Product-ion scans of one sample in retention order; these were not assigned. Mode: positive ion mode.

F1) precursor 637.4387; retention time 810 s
273.2233 [100.0]; 301.2170 [67.1]; 255.2140 [37.5]; 319.2282 [31.7]; 274.2233 [24.4]; 302.2210 [12.3]; 256.2173 [9.9]; 131.0860 [9.2]; 320.2314 [8.9]; 145.1021 [8.7]; 199.1440 [7.6]; 127.1100 [6.9]; 113.1324 [5.1]; 159.1153 [4.9]

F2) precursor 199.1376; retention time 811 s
143.0867 [100.0]; 157.0991 [48.9]; 128.0611 [42.7]; 129.0691 [32.9]; 142.0800 [18.6]; 144.0885 [18.1]; 155.0831 [13.2]; 131.0862 [11.8]; 69.0700 [9.4]; 115.0570 [9.1]; 119.0856 [9.0]; 117.0683 [8.8]; 141.0657 [8.4]; 91.0555 [7.7]

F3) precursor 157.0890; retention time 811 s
142.0781 [100.0]; 141.0698 [70.0]; 115.0537 [32.7]; 128.0607 [30.2]; 129.0717 [27.2]; 117.0699 [23.5]; 91.0561 [22.5]; 143.0809 [22.4]; 130.0772 [9.8]; 155.0606 [4.2]; 155.1154 [4.2]; 155.0871 [4.1]; 103.0668 [3.8]; 127.0550 [3.7]

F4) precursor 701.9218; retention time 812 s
273.2208 [100.0]; 301.2172 [95.8]; 319.2274 [68.2]; 356.1932 [44.0]; 255.2112 [40.8]; 302.2171 [30.0]; 274.2223 [28.9]; 346.1906 [23.9]; 320.2284 [23.2]; 347.1862 [20.2]; 356.6945 [18.8]; 691.3580 [18.8]; 145.1024 [17.5]; 256.2166 [17.4]

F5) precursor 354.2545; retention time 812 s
145.1021 [100.0]; 273.2232 [82.3]; 131.0870 [80.0]; 199.1481 [65.4]; 255.2116 [54.5]; 105.0693 [54.2]; 187.1488 [53.1]; 143.0859 [53.0]; 171.1165 [46.5]; 157.0998 [32.1]; 301.2157 [30.6]; 159.1174 [27.5]; 127.1126 [23.6]; 185.1344 [23.3]

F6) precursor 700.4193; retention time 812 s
273.2233 [100.0]; 301.2148 [67.8]; 356.1950 [49.5]; 319.2305 [45.4]; 255.2096 [44.8]; 346.1868 [23.5]; 274.2224 [20.8]; 366.1949 [17.7]; 347.1901 [17.6]; 131.0860 [14.7]; 302.2173 [14.2]; 356.6964 [13.5]; 365.1917 [13.1]; 145.0980 [11.8]

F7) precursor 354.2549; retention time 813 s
145.0992 [100.0]; 131.0849 [78.2]; 273.2210 [76.7]; 171.1180 [66.8]; 143.0848 [58.3]; 105.0699 [56.4]; 187.1474 [49.1]; 199.1492 [46.5]; 255.2115 [45.7]; 157.1028 [40.2]; 127.1117 [32.2]; 185.1327 [26.2]; 301.2161 [24.8]; 159.1162 [22.8]

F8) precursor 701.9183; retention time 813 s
273.2239 [100.0]; 301.2173 [92.4]; 319.2281 [92.3]; 255.2154 [34.8]; 356.1929 [33.9]; 347.1807 [32.6]; 274.2311 [21.6]; 357.2039 [20.7]; 302.2248 [15.7]; 691.3765 [15.4]; 320.2334 [13.7]; 524.3140 [13.3]; 145.1007 [12.4]; 356.6937 [12.3]

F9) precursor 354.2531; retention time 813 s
145.1019 [100.0]; 273.2209 [90.6]; 131.0858 [68.8]; 255.2118 [59.4]; 171.1172 [52.0]; 105.0711 [51.8]; 143.0857 [50.4]; 187.1481 [49.9]; 199.1502 [48.6]; 157.1009 [28.2]; 301.2223 [28.2]; 127.1113 [24.9]; 185.1380 [22.6]; 159.1171 [21.0]

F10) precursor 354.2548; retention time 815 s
273.2212 [100.0]; 145.1007 [97.3]; 131.0863 [80.2]; 105.0703 [73.1]; 199.1494 [66.8]; 171.1187 [58.4]; 143.0873 [57.6]; 187.1485 [55.9]; 255.2110 [51.0]; 157.1040 [32.0]; 127.1134 [31.8]; 274.2250 [25.3]; 159.1203 [23.7]; 200.1526 [23.7]

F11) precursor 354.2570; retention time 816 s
145.1004 [100.0]; 187.1492 [69.3]; 273.2240 [67.0]; 105.0700 [61.0]; 131.0864 [59.2]; 199.1474 [56.5]; 255.2109 [52.7]; 143.0875 [50.3]; 171.1176 [47.5]; 157.1012 [33.0]; 185.1330 [32.3]; 127.1129 [29.5]; 159.1169 [28.0]; 301.2190 [28.0]

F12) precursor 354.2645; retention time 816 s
273.2227 [100.0]; 145.1019 [98.5]; 131.0865 [77.9]; 199.1473 [71.3]; 105.0707 [62.3]; 255.2089 [61.5]; 171.1154 [59.5]; 187.1492 [56.3]; 143.0849 [53.6]; 301.2161 [33.7]; 185.1348 [31.6]; 127.1122 [25.8]; 157.1017 [24.7]; 71.0489 [24.4]

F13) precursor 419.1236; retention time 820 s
389.0869 [100.0]; 404.1030 [57.2]; 361.0859 [50.4]; 386.1111 [38.7]; 358.1122 [36.5]; 373.1268 [36.0]; 371.1493 [29.3]; 404.2106 [26.1]; 356.0920 [23.9]; 340.0451 [22.5]; 378.2695 [22.1]

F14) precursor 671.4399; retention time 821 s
319.2270 [100.0]; 273.2235 [94.7]; 301.2186 [74.7]; 255.2092 [34.6]; 619.4367 [22.7]; 289.2112 [17.1]; 317.2052 [15.8]; 274.2245 [14.9]; 299.2021 [14.6]; 320.2250 [13.4]; 637.4421 [11.9]; 302.2315 [9.5]; 271.2058 [8.3]; 145.1013 [8.1]

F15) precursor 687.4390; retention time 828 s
317.2130 [100.0]; 687.4436 [50.4]; 299.2025 [42.1]; 335.2231 [35.6]; 271.2135 [32.9]; 253.1957 [27.0]; 289.2139 [25.1]; 318.2059 [16.0]; 300.2097 [14.0]; 272.2086 [11.7]; 171.1201 [9.6]; 261.2173 [8.7]; 301.2089 [8.0]; 121.0606 [7.8]

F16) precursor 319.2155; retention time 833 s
105.0697 [100.0]; 131.0863 [68.4]; 145.1016 [48.4]; 143.0863 [36.2]; 171.1165 [35.8]; 91.0551 [35.6]; 107.0848 [34.7]; 69.0698 [33.2]; 187.1520 [31.0]; 95.0858 [29.7]; 109.0651 [29.7]; 133.1010 [28.8]; 119.0844 [28.1]; 81.0693 [25.6]

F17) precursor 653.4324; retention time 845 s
635.4323 [100.0]; 636.4381 [46.5]; 299.2021 [37.9]; 301.2161 [31.4]; 273.2196 [28.5]; 271.2041 [19.7]; 617.4192 [19.0]; 255.2116 [18.9]; 637.4354 [13.7]; 319.2238 [13.4]; 317.2146 [13.3]; 289.2197 [9.7]; 283.2016 [9.2]; 300.1962 [9.2]

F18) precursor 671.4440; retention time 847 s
635.4301 [100.0]; 273.2206 [47.5]; 636.4331 [44.8]; 301.2166 [42.8]; 255.2070 [34.3]; 299.2012 [19.6]; 317.2105 [19.5]; 617.4112 [16.4]; 319.2249 [14.1]; 302.2262 [11.8]; 274.2234 [11.5]; 637.4573 [11.4]; 271.2105 [10.7]; 131.0833 [10.5]

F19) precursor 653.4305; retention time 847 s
635.4326 [100.0]; 636.4314 [50.6]; 273.2215 [34.7]; 301.2155 [32.2]; 299.2020 [25.1]; 617.4180 [20.8]; 255.2107 [20.7]; 317.2126 [18.4]; 271.2090 [13.8]; 131.0857 [11.8]; 618.4243 [11.6]; 319.2287 [11.1]; 653.4401 [9.3]; 145.1012 [8.5]

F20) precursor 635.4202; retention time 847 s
617.4204 [100.0]; 131.0849 [80.4]; 299.2002 [71.1]; 317.2084 [60.8]; 618.4326 [51.9]; 271.2072 [45.9]; 283.2005 [42.6]; 253.1986 [37.8]; 255.2166 [36.7]; 161.0920 [35.6]; 145.1016 [31.9]; 69.0664 [31.5]; 619.4294 [28.9]; 109.1006 [28.5]

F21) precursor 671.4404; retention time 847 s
635.4315 [100.0]; 301.2127 [43.4]; 273.2231 [38.3]; 636.4348 [30.1]; 255.2074 [24.2]; 317.2070 [12.1]; 145.0977 [11.9]; 131.0839 [11.4]; 319.2239 [10.9]; 671.4453 [9.7]; 302.2157 [9.4]; 617.4148 [9.3]; 637.4379 [8.4]; 274.2217 [8.1]

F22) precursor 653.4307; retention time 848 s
635.4295 [100.0]; 636.4330 [42.1]; 301.2177 [29.2]; 273.2215 [25.2]; 299.2029 [24.7]; 617.4197 [20.0]; 255.2125 [16.8]; 317.2107 [15.3]; 271.2047 [13.9]; 319.2257 [12.0]; 637.4379 [8.7]; 618.4254 [8.4]; 131.0876 [7.9]; 199.1481 [7.8]

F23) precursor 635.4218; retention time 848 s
299.1967 [100.0]; 617.4227 [83.7]; 255.2191 [51.3]; 301.2192 [51.3]; 618.4345 [48.2]; 283.2054 [42.9]; 317.2091 [39.8]; 271.2033 [36.7]; 289.2138 [35.2]; 619.4073 [33.7]; 131.0870 [30.3]; 83.0864 [28.3]; 143.0799 [27.8]; 253.1919 [25.0]

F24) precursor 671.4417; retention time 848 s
635.4310 [100.0]; 273.2227 [50.9]; 636.4284 [45.2]; 301.2186 [44.2]; 299.2003 [26.2]; 255.2083 [19.7]; 319.2267 [17.2]; 199.1458 [11.0]; 637.4380 [10.4]; 317.2066 [9.7]; 302.2287 [9.5]; 671.4379 [9.4]; 299.2456 [9.1]; 653.4493 [7.7]

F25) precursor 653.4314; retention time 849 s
635.4308 [100.0]; 636.4337 [41.0]; 273.2227 [27.1]; 301.2171 [26.9]; 299.1988 [26.5]; 617.4210 [17.0]; 317.2154 [16.9]; 255.2111 [16.7]; 271.2074 [14.1]; 319.2286 [10.0]; 618.4234 [9.6]; 131.0871 [9.5]; 289.2159 [8.6]; 653.4338 [7.6]

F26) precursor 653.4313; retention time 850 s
635.4311 [100.0]; 636.4342 [43.0]; 299.2021 [29.7]; 301.2165 [28.1]; 273.2208 [25.8]; 617.4280 [20.6]; 317.2119 [17.6]; 271.2052 [16.7]; 255.2121 [15.8]; 618.4257 [12.4]; 319.2266 [11.6]; 131.0854 [10.3]; 289.2145 [9.9]; 637.4344 [8.2]

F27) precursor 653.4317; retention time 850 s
635.4296 [100.0]; 636.4357 [42.0]; 273.2235 [29.9]; 299.2020 [29.4]; 301.2174 [29.1]; 317.2124 [20.5]; 617.4223 [18.3]; 271.2080 [16.5]; 255.2118 [14.8]; 319.2248 [11.7]; 618.4283 [10.1]; 637.4379 [9.3]; 131.0864 [8.8]; 653.4383 [8.8]

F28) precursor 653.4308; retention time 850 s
635.4324 [100.0]; 636.4327 [48.5]; 299.1996 [35.0]; 301.2182 [26.3]; 273.2212 [22.3]; 617.4170 [21.7]; 255.2117 [18.4]; 317.2118 [15.5]; 271.2082 [14.8]; 289.2195 [12.6]; 618.4204 [11.9]; 131.0847 [11.3]; 319.2231 [11.1]; 253.1972 [9.9]

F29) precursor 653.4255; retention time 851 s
635.4304 [100.0]; 636.4335 [41.2]; 273.2219 [32.0]; 299.2005 [31.6]; 301.2189 [30.6]; 317.2116 [20.0]; 617.4184 [19.4]; 255.2135 [19.3]; 271.2051 [13.5]; 618.4208 [10.8]; 289.2161 [9.8]; 637.4299 [9.4]; 300.2076 [8.5]; 145.1013 [8.4]

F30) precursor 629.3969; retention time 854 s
273.2233 [100.0]; 301.2148 [87.5]; 255.2112 [33.4]; 275.1637 [32.6]; 319.2271 [24.2]; 302.2212 [22.1]; 131.0865 [21.1]; 274.2223 [18.2]; 257.1549 [16.8]; 145.1028 [12.7]; 256.2107 [11.5]; 229.1626 [11.3]; 293.1744 [11.1]; 247.1709 [10.5]

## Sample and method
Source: Eremophila reticulata
Mass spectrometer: micrOTOF-Q II
Preparation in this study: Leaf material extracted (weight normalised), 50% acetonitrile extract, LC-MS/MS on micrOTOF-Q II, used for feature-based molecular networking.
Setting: eremean
Material: leaf extract
Phylogenetic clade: h11
Project: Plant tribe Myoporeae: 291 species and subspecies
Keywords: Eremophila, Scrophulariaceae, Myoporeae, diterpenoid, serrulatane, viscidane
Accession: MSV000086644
